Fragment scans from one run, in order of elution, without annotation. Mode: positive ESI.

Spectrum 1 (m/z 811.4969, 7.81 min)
69.045 4; 89.995 1; 91.054 1; 95.086 1
111.026 1; 184.074 5; 229.001 1; 317.209 2
436.829 1; 514.212 1; 517.278 31; 535.287 12
602.027 1; 770.526 2; 770.676 2; 811.496 100

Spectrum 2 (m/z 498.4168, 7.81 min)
137.008 3; 153.003 15; 155.019 18; 171.014 100
194.030 4; 221.102 6; 223.118 13; 236.149 4
239.113 36; 391.306 19; 407.301 3; 457.390 2
475.400 31

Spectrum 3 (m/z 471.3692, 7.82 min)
57.071 3; 69.071 5; 83.086 5; 97.102 5
111.117 2; 153.003 16; 155.019 8; 171.014 100
194.030 4; 221.102 10; 223.082 2; 237.097 2
239.113 67; 262.130 3; 405.285 5; 453.358 4
471.369 39

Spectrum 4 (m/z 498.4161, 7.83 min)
137.008 3; 153.003 16; 155.019 18; 171.014 100
194.030 4; 221.102 7; 223.118 14; 239.113 36
262.129 2; 391.306 21; 407.300 3; 475.400 32

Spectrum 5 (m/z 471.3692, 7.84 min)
57.071 3; 69.071 4; 71.086 2; 83.086 5
97.102 4; 111.117 2; 153.003 15; 155.019 10
169.035 2; 171.014 100; 194.030 5; 221.102 10
237.098 2; 239.113 68; 262.129 4; 405.285 5
453.358 5; 471.369 38

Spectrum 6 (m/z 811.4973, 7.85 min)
61.029 1; 69.045 3; 79.055 1; 81.070 1
85.029 1; 91.039 1; 95.049 1; 95.086 1
119.086 1; 184.073 8; 185.042 1; 229.002 1
243.083 1; 292.893 1; 317.209 2; 333.241 1
432.250 1; 517.277 36; 535.288 14; 747.613 1
770.528 2; 770.672 4; 811.495 100

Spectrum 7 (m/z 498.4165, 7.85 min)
137.008 3; 153.003 16; 155.019 17; 171.014 100
194.030 5; 221.102 6; 223.118 13; 239.113 33
391.306 18; 407.301 2; 475.400 26

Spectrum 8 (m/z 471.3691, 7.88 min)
57.071 3; 69.071 4; 83.086 6; 97.102 5
153.003 15; 155.019 9; 169.035 2; 171.014 100
194.030 5; 221.102 11; 239.113 67; 262.129 4
405.285 5; 453.358 4; 471.369 38

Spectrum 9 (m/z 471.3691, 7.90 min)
55.055 2; 57.071 3; 69.071 4; 71.086 2
83.086 5; 97.102 5; 111.117 2; 153.003 15
155.019 9; 169.035 2; 171.014 100; 194.030 5
221.102 10; 239.113 68; 262.129 4; 405.285 4
453.360 5; 471.369 40

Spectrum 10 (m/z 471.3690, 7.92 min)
55.055 2; 57.071 3; 69.071 3; 71.086 2
83.086 5; 97.102 4; 111.117 2; 153.003 15
155.019 9; 169.035 2; 171.014 100; 194.030 4
221.102 9; 239.113 69; 262.129 4; 405.286 4
453.357 4; 471.369 39

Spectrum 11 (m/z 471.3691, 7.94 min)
55.055 2; 57.071 3; 69.071 4; 83.086 6
97.102 5; 153.003 17; 155.019 9; 169.035 2
171.014 100; 194.030 4; 221.102 10; 237.097 2
239.113 69; 262.129 4; 405.285 4; 453.359 4
471.369 37

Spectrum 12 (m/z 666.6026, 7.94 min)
137.008 2; 153.003 15; 155.019 20; 171.014 100
194.030 5; 311.295 6; 389.290 2; 391.306 41
407.301 6; 414.322 2; 625.576 3; 643.587 22

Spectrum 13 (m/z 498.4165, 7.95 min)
137.008 3; 153.003 16; 155.019 19; 171.014 100
194.030 5; 221.102 7; 223.118 14; 239.113 38
391.306 19; 407.301 3; 475.400 32

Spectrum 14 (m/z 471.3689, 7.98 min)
55.055 2; 57.071 3; 69.071 4; 83.086 6
97.102 5; 153.003 16; 155.019 9; 169.035 2
171.014 100; 194.030 4; 221.102 10; 239.113 70
262.129 4; 405.285 4; 453.358 4; 471.369 36

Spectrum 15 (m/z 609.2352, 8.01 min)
67.055 1; 69.045 1; 81.071 1; 95.086 1
109.101 1; 121.102 1; 133.101 1; 135.117 1
145.101 1; 159.117 1; 173.133 1; 177.029 4
233.068 1; 233.091 15; 239.179 1; 257.190 2
275.201 1; 335.260 1; 381.167 2; 443.126 3
461.131 1; 497.109 1; 517.196 7; 531.240 1
553.171 6; 573.259 38; 591.257 1; 609.236 100

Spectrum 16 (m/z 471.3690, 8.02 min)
55.055 2; 57.071 3; 69.071 4; 83.086 5
97.102 5; 111.117 2; 153.003 18; 155.019 9
169.035 2; 171.014 100; 194.030 4; 221.102 11
237.096 2; 239.113 67; 262.129 4; 405.285 4
453.357 4; 471.369 35

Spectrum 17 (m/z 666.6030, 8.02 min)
137.008 2; 153.003 16; 155.019 20; 171.014 100
194.030 5; 311.294 4; 389.290 3; 391.306 38
407.301 6; 414.321 3; 643.588 20

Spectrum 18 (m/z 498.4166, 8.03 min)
137.008 3; 153.003 16; 155.019 19; 171.014 100
194.030 5; 221.102 7; 223.118 15; 239.113 37
246.134 2; 391.306 20; 407.301 3; 457.391 2
475.400 32

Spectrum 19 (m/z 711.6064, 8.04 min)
69.045 100; 157.015 3; 173.010 19; 379.314 2
381.312 3; 409.297 3; 459.324 28; 693.598 7
711.607 99

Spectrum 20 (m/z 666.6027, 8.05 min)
137.008 2; 153.003 15; 155.019 19; 171.014 100
194.030 5; 311.295 5; 389.289 3; 391.306 39
407.301 6; 414.322 2; 643.588 22

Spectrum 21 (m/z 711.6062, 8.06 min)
69.045 97; 157.015 3; 173.010 19; 379.315 2
381.311 2; 409.297 3; 459.323 26; 693.598 7
711.607 100

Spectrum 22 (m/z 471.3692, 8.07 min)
55.055 2; 57.071 3; 69.071 4; 83.086 6
97.102 5; 153.003 17; 155.019 9; 169.035 2
171.014 100; 194.030 5; 221.102 10; 239.113 73
262.129 4; 405.285 5; 453.358 5; 471.369 39

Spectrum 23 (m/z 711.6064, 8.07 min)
69.045 97; 70.049 3; 157.015 3; 173.010 19
379.313 3; 381.313 2; 409.297 3; 459.324 28
693.599 7; 711.607 100

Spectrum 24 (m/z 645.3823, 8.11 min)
59.050 5; 69.045 3; 97.029 3; 127.039 3
131.107 5; 171.014 3; 177.088 99; 179.104 3
193.120 15; 207.099 41; 223.130 34; 253.141 15
269.172 2; 289.104 73; 305.136 53; 307.115 38
323.145 3; 335.146 100; 353.157 12; 365.157 29
381.188 9; 383.167 5; 399.199 4; 411.199 15
429.209 9; 451.231 11

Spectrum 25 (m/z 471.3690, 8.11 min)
55.055 2; 57.071 3; 69.071 4; 83.086 6
97.102 5; 111.117 2; 153.003 17; 155.019 9
169.035 2; 171.014 100; 194.030 5; 221.102 11
239.113 71; 262.129 4; 405.286 4; 453.358 4
471.369 39

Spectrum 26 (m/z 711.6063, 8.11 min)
69.045 98; 70.049 2; 157.015 3; 171.014 2
173.010 20; 379.314 2; 381.310 3; 409.297 3
459.324 28; 693.597 7; 711.607 100

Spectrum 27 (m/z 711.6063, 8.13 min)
69.045 100; 70.049 2; 157.015 3; 171.013 2
173.010 19; 379.314 2; 381.310 2; 409.299 3
459.324 30; 693.597 7; 711.607 92

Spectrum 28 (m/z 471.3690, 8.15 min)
55.055 2; 57.071 3; 69.071 4; 71.086 2
83.086 4; 97.102 4; 111.117 2; 153.003 18
155.019 9; 169.035 3; 171.014 100; 194.030 5
221.102 11; 237.097 2; 239.113 71; 262.129 4
405.285 4; 453.359 5; 471.369 38

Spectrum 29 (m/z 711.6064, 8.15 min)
69.045 100; 70.049 2; 157.015 4; 171.014 2
173.010 19; 381.313 2; 409.298 3; 459.324 29
693.600 7; 711.607 94

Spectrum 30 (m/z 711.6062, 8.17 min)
69.045 100; 157.015 3; 173.010 20; 379.313 2
381.312 2; 409.297 3; 459.324 31; 693.599 6
711.607 100

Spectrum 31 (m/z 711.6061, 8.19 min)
69.045 98; 70.049 2; 157.015 3; 173.010 20
379.314 2; 409.298 2; 459.324 29; 693.598 7
711.607 100

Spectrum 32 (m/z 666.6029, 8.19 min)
137.009 2; 153.004 16; 155.019 19; 171.014 100
194.030 5; 311.295 6; 389.290 3; 391.306 39
407.301 6; 414.322 3; 643.588 20

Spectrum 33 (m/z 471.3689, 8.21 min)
55.055 3; 57.071 3; 69.071 4; 71.086 2
83.086 6; 97.102 5; 153.003 17; 155.019 10
169.035 2; 171.014 100; 194.030 5; 221.102 10
239.113 74; 262.129 4; 405.285 4; 453.358 5
471.369 39

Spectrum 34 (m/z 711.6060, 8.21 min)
69.045 100; 157.015 3; 173.010 18; 379.316 2
381.311 2; 409.299 3; 459.324 29; 693.598 6
711.607 97

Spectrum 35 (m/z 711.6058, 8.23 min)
69.045 100; 157.015 4; 171.014 2; 173.010 19
379.314 3; 381.311 2; 409.298 2; 411.268 6
459.324 30; 693.597 7; 711.607 100

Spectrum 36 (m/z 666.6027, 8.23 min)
137.009 2; 153.003 16; 155.019 19; 171.014 100
194.030 5; 311.294 5; 389.290 3; 391.306 36
407.301 5; 414.322 2; 643.588 20

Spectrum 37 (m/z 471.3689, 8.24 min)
55.055 2; 57.071 3; 69.071 5; 71.086 2
83.086 6; 97.102 5; 111.117 3; 153.003 17
155.019 9; 169.035 2; 171.014 100; 194.030 5
221.102 11; 237.097 2; 239.113 71; 262.129 4
405.285 4; 453.359 4; 471.369 40

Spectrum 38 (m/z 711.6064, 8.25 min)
69.045 100; 70.049 2; 157.015 3; 173.010 19
379.315 2; 409.299 2; 459.324 30; 693.595 6
711.607 95

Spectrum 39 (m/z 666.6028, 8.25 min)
137.008 2; 153.003 16; 155.019 19; 171.014 100
194.030 5; 311.295 5; 389.290 3; 391.306 42
407.301 6; 414.322 3; 625.577 2; 643.588 23

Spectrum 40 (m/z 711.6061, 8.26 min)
69.045 98; 70.049 2; 157.015 3; 171.014 2
173.010 19; 381.312 2; 409.297 3; 459.323 31
693.600 6; 711.607 100

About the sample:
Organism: Anemone tomentosa
Instrument: Orbitrap Fusion
Run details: material: stem; setting: botanical garden, adult live plants
Project: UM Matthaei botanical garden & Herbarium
